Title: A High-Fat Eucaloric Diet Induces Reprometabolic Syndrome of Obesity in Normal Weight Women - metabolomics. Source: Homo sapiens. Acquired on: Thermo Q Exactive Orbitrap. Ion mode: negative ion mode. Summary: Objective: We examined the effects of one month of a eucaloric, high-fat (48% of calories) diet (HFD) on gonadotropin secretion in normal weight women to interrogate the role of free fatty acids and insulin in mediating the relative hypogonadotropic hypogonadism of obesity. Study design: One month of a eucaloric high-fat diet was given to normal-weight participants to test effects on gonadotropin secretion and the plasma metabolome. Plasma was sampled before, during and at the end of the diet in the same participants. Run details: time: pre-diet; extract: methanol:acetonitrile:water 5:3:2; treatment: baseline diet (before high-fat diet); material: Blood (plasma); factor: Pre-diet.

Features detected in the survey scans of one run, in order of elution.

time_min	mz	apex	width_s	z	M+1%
1.95	307.195	1.7e5	3	-	-
1.95	407.208	1.4e5	2	-	-
1.95	612.262	1.1e5	5	-	-
1.95	208.118	8.8e4	6	-	-
1.95	203.046	7.8e4	2	-	-
1.95	303.200	6.4e4	2	-	-
1.95	295.086	5.8e4	5	-	-
1.95	287.150	5.7e4	3	-	-
1.95	836.538	5.6e4	6	-	-
1.95	680.415	5.2e4	10	-	-
1.95	157.068	5.2e4	2	-	-
1.95	762.531	4.1e4	3	-	-
1.96	297.120	4.1e5	6	-	-
1.96	337.206	2.1e5	2	-	-
1.96	199.133	1.8e5	4	-	-
1.96	103.039	6.6e4	27	-	-
1.96	886.552	5.2e4	7	-	-
1.96	291.164	5.1e4	5	-	-
1.96	251.113	4.7e4	3	-	-
1.96	761.583	4.1e4	2	-	-
1.96	150.001	3.0e5	2	-	-
1.96	125.023	5.0e4	9	-	-
1.97	778.560	2.5e5	20	-	-
1.97	361.166	9.3e4	1	-	-
1.97	760.514	8.7e4	7	-	-
1.97	871.692	5.9e4	5	-	-
1.97	777.549	2.5e5	20	-	-
1.97	804.576	1.3e5	27	1	59
1.97	381.232	1.1e5	2	-	-
1.97	885.551	1.0e5	8	-	-
1.97	750.529	1.0e5	16	-	-
1.97	789.548	5.2e4	3	-	-
1.97	652.384	4.6e4	10	-	-
1.98	580.327	1.4e5	5	1	26
1.98	500.279	1.0e5	15	-	-
1.98	419.247	1.0e5	11	-	-
1.98	433.263	1.0e5	16	-	-
1.98	321.211	9.2e4	2	-	-
1.98	588.331	7.6e4	7	-	-
1.98	351.221	7.6e4	2	-	-
1.98	373.242	7.3e4	11	-	-
1.98	371.084	6.7e4	6	-	-
1.98	425.258	6.1e4	2	-	-
1.98	225.113	5.1e4	7	-	-
1.98	327.218	4.6e4	3	-	-
1.98	828.575	4.2e4	3	-	-
1.98	298.123	4.0e4	3	-	-
1.98	160.935	4.0e4	3	-	-
1.98	590.347	3.8e4	3	-	-
1.98	844.608	3.6e4	2	-	-
1.99	277.144	8.5e4	3	-	-
1.99	305.180	5.0e4	9	-	-
1.99	878.586	3.4e4	5	-	-
1.99	283.192	2.5e5	12	1	14
1.99	152.034	1.5e5	2	-	-
1.99	646.335	1.1e5	5	-	-
1.99	353.217	6.9e4	3	-	-
1.99	806.591	6.4e4	22	-	-
1.99	636.262	6.4e4	3	-	-
1.99	604.363	5.6e4	8	-	-
1.99	357.087	5.1e4	6	-	-
1.99	112.050	5.0e4	3	-	-
1.99	99.007	4.1e4	2	-	-
1.99	98.043	4.0e4	10	-	-
1.99	191.093	3.7e4	2	-	-
2.00	473.283	1.2e5	3	-	-
2.00	290.198	6.7e4	1	-	-
2.00	660.351	5.5e4	6	-	-
2.00	184.062	4.2e4	3	-	-
2.01	199.170	1.6e5	8	-	-
2.01	257.176	1.5e5	5	-	-
2.01	632.319	1.1e5	7	1	31
2.01	343.213	1.1e5	4	-	-
2.01	528.274	8.0e4	4	-	-
2.01	504.310	6.5e4	6	-	-
2.01	638.369	6.4e4	11	-	-
2.01	299.198	6.0e4	2	-	-
2.01	419.230	5.8e4	5	-	-
2.01	116.078	3.6e4	2	-	-
2.02	270.208	1.4e5	3	-	-
2.02	272.187	4.3e4	2	-	-
2.02	313.214	4.2e4	1	-	-
2.02	524.148	3.9e4	5	-	-
2.02	780.567	3.6e4	3	-	-
2.03	478.295	4.0e5	6	1	25
2.03	803.565	9.2e4	22	-	-
2.03	262.976	6.1e4	11	-	-
2.03	431.247	5.2e4	8	-	-
2.03	197.118	4.6e4	7	-	-
2.03	198.931	3.7e4	2	-	-
2.03	216.168	3.0e4	2	-	-
2.03	313.120	1.1e5	3	-	-
2.03	447.276	7.8e4	4	-	-
2.03	300.101	5.9e4	4	-	-
2.03	599.321	5.4e4	4	-	-
2.03	666.399	5.3e4	12	-	-
2.03	112.986	5.1e4	4	-	-
2.03	151.039	4.0e4	5	-	-
2.03	457.237	3.2e4	2	-	-
2.04	209.118	2.1e5	11	-	-
2.04	297.047	1.9e5	2	-	-
2.04	211.127	1.1e5	9	-	-
2.04	269.176	7.2e4	11	-	-
2.04	268.192	5.0e4	6	-	-
2.04	153.091	2.5e5	4	-	-
2.04	215.165	2.3e5	11	-	-
2.04	125.096	7.1e4	4	-	-
2.04	433.237	4.8e4	4	-	-
2.05	445.138	2.2e5	13	-	-
2.05	215.051	1.6e5	3	-	-
2.05	315.058	8.3e4	2	-	-
2.05	257.133	4.2e4	4	-	-
2.06	371.226	5.5e4	17	-	-
2.06	291.160	6.9e4	4	-	-
2.06	325.202	3.6e4	4	-	-
2.07	451.307	3.0e5	3	1	33
2.07	437.291	2.1e5	3	1	31
2.07	213.149	1.9e5	14	-	-
2.07	191.107	1.1e5	8	-	-
2.07	155.107	1.0e5	8	-	-
2.07	102.955	7.5e4	23	-	-
2.07	521.119	7.4e4	9	-	-
2.07	507.158	6.0e4	7	-	-
2.07	319.195	5.4e4	8	-	-
2.07	932.564	4.3e4	8	-	-
2.07	141.010	4.1e4	9	-	-
2.07	503.109	2.7e5	9	1	38
2.07	431.177	1.7e5	3	1	26
2.07	91.021	8.0e4	2	-	-
2.07	299.187	7.8e4	3	-	-
2.07	626.347	7.2e4	4	-	-
2.07	248.961	6.6e4	11	-	-
2.07	360.266	6.0e4	7	-	-
2.07	297.280	5.6e4	6	-	-
2.07	448.168	5.5e4	5	-	-
2.07	612.332	5.4e4	7	-	-
2.07	918.548	5.4e4	13	-	-
2.07	142.040	5.2e4	6	-	-
2.07	487.197	5.0e4	4	-	-
2.07	125.054	4.5e4	6	-	-
2.07	751.532	4.5e4	5	-	-
2.07	190.073	4.2e4	3	-	-
2.07	155.045	3.8e4	2	-	-
2.07	538.315	3.8e4	2	-	-
2.08	371.139	4.3e5	7	1	20
2.08	224.027	2.5e5	2	-	-
2.08	802.561	2.2e5	19	-	-
2.08	285.066	2.1e5	2	-	-
2.08	286.203	1.8e5	2	-	-
2.08	225.025	1.8e5	2	-	-
2.08	311.118	1.6e5	7	-	-
2.08	357.247	1.3e5	14	-	-
2.08	581.367	1.2e5	10	-	-
2.08	445.192	1.1e5	3	-	-
2.08	226.181	9.2e4	2	-	-
2.08	552.331	5.0e4	5	-	-
2.08	501.111	4.3e4	6	-	-
2.08	421.263	8.7e4	16	-	-
2.08	281.176	4.4e4	7	-	-
2.08	168.988	3.9e4	9	-	-
2.09	277.145	1.4e5	4	-	-
2.09	271.192	1.4e5	3	-	-
2.09	422.258	5.5e4	6	-	-
2.09	311.014	5.1e4	14	-	-
2.09	579.226	4.8e4	2	-	-
2.09	327.181	3.5e4	3	-	-
2.10	119.034	4.6e5	38	-	-
2.10	164.950	6.1e4	2	-	-
2.11	282.208	3.2e5	5	1	19
2.11	167.107	2.1e5	8	-	-
2.11	295.192	6.2e4	4	-	-
2.11	480.310	4.6e4	5	-	-
2.11	158.975	4.1e4	2	-	-
2.11	468.191	4.0e5	11	1	30
2.11	403.253	2.8e5	12	-	-
2.11	359.263	2.5e5	7	-	-
2.11	566.347	2.2e5	8	1	30
2.11	435.279	1.0e5	14	1	40
2.11	367.199	7.3e4	10	-	-
2.11	333.210	6.7e4	7	-	-
2.11	835.532	4.2e4	3	-	-
2.11	857.676	3.8e4	4	-	-
2.12	580.363	3.1e5	10	-	-
2.12	852.569	2.0e5	23	-	-
2.12	876.577	1.7e5	19	-	-
2.12	764.546	1.5e5	19	-	-
2.12	365.183	1.0e5	8	-	-
2.12	181.123	4.5e4	6	-	-
2.12	284.195	4.1e4	3	-	-
2.12	300.100	3.8e4	2	-	-
2.12	187.098	5.2e4	3	-	-
2.13	425.131	1.0e5	13	-	-
2.13	407.283	9.5e4	22	-	-
2.13	219.102	6.6e4	2	-	-
2.13	405.250	6.5e4	12	-	-
2.13	353.184	6.3e4	9	-	-
2.13	347.226	6.0e4	7	-	-
2.14	309.208	2.0e5	6	-	-
2.14	448.175	9.5e4	2	-	-
2.14	446.140	6.1e4	11	-	-
